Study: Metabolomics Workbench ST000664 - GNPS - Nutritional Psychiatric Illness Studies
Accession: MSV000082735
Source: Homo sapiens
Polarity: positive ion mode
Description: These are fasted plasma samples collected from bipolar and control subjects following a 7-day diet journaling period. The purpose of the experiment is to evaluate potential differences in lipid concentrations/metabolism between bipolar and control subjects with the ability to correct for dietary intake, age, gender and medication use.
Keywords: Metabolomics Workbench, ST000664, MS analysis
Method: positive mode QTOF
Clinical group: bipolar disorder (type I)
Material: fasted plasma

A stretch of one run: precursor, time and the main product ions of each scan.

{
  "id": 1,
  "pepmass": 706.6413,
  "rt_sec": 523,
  "mz": [59.063, 630.611, 385.344, 433.327, 573.492, 689.580, 409.331, 339.293, 411.340, 262.253, 184.073, 671.547, 689.553, 648.627, 489.398, 547.476, 407.322, 646.595],
  "ab": [100, 30, 21, 13, 13, 13, 13, 13, 11, 11, 11, 10, 9, 8, 7, 7, 5, 5]
}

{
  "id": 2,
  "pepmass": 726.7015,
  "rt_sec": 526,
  "mz": [726.700, 59.063, 668.646, 370.351, 611.530, 650.635, 467.402, 709.608, 668.607, 620.616, 543.496, 708.548, 668.231, 264.272, 453.352, 369.357, 667.484, 579.538, 551.495, 371.359, 691.647, 658.616],
  "ab": [100, 12, 11, 6, 6, 5, 4, 3, 2, 2, 2, 2, 2, 2, 2, 2, 1, 1, 1, 1, 1, 1]
}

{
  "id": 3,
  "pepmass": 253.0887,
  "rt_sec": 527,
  "mz": [195.037, 116.968, 59.063, 253.089, 134.979, 152.989, 114.954, 88.938],
  "ab": [100, 69, 40, 11, 5, 3, 3, 2]
}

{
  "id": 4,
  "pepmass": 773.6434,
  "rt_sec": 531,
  "mz": [773.645, 184.073, 669.539, 397.331, 398.325, 329.247, 403.279, 341.307, 608.567, 342.307, 130.123, 669.589, 125.004, 632.650, 670.692, 148.098, 713.570, 398.345, 614.603, 59.063, 105.031],
  "ab": [100, 22, 16, 5, 4, 3, 3, 2, 2, 2, 2, 1, 1, 1, 1, 1, 1, 1, 1, 1, 1]
}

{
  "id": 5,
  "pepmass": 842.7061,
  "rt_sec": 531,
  "mz": [842.697, 648.559, 217.018, 184.074, 647.555, 784.589, 218.022, 824.711, 723.543, 195.034, 662.676, 782.585, 724.561],
  "ab": [100, 94, 63, 16, 16, 11, 11, 6, 5, 2, 2, 2, 2]
}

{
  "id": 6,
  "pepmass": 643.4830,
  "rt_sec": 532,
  "mz": [608.565, 341.304, 342.307, 607.563, 626.576, 610.184, 606.617, 267.268, 609.603, 268.271, 610.558, 609.973],
  "ab": [100, 57, 56, 13, 7, 7, 4, 3, 3, 3, 3, 2]
}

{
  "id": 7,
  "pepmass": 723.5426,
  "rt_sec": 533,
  "mz": [723.543, 663.519, 323.226, 341.235, 379.254, 607.503, 397.260, 706.489, 370.354, 706.514, 341.304, 681.531, 603.529],
  "ab": [100, 38, 23, 5, 3, 2, 2, 2, 1, 1, 1, 1, 1]
}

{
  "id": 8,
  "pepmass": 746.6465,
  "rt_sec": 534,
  "mz": [122.083, 184.072, 664.530, 647.557, 607.568, 310.306, 711.624, 341.321, 547.343, 104.069, 197.085],
  "ab": [100, 53, 20, 12, 10, 8, 7, 5, 5, 4, 3]
}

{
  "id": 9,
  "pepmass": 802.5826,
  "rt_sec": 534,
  "mz": [427.252, 359.314, 341.305, 184.074, 802.592, 267.267, 785.563, 483.380, 185.074, 195.037, 599.498, 785.524, 285.285],
  "ab": [100, 68, 52, 38, 17, 9, 8, 8, 4, 3, 2, 2, 2]
}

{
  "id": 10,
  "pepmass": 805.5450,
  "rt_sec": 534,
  "mz": [745.526, 805.539, 184.073, 359.313, 360.320, 405.226, 430.248, 342.308, 185.078, 479.273, 405.241, 428.245, 341.312, 363.287, 647.560, 788.553, 429.253, 361.327, 180.161],
  "ab": [100, 33, 29, 9, 8, 8, 7, 5, 5, 4, 4, 4, 3, 3, 3, 2, 2, 2, 2]
}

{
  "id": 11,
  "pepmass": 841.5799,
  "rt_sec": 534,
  "mz": [647.556, 841.579, 217.018, 184.074, 823.690, 723.549],
  "ab": [100, 72, 56, 6, 2, 2]
}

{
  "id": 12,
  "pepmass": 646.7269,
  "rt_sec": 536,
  "mz": [611.577, 609.569, 343.311, 344.314, 610.576, 342.308, 345.317, 629.582],
  "ab": [100, 11, 8, 6, 5, 5, 3, 2]
}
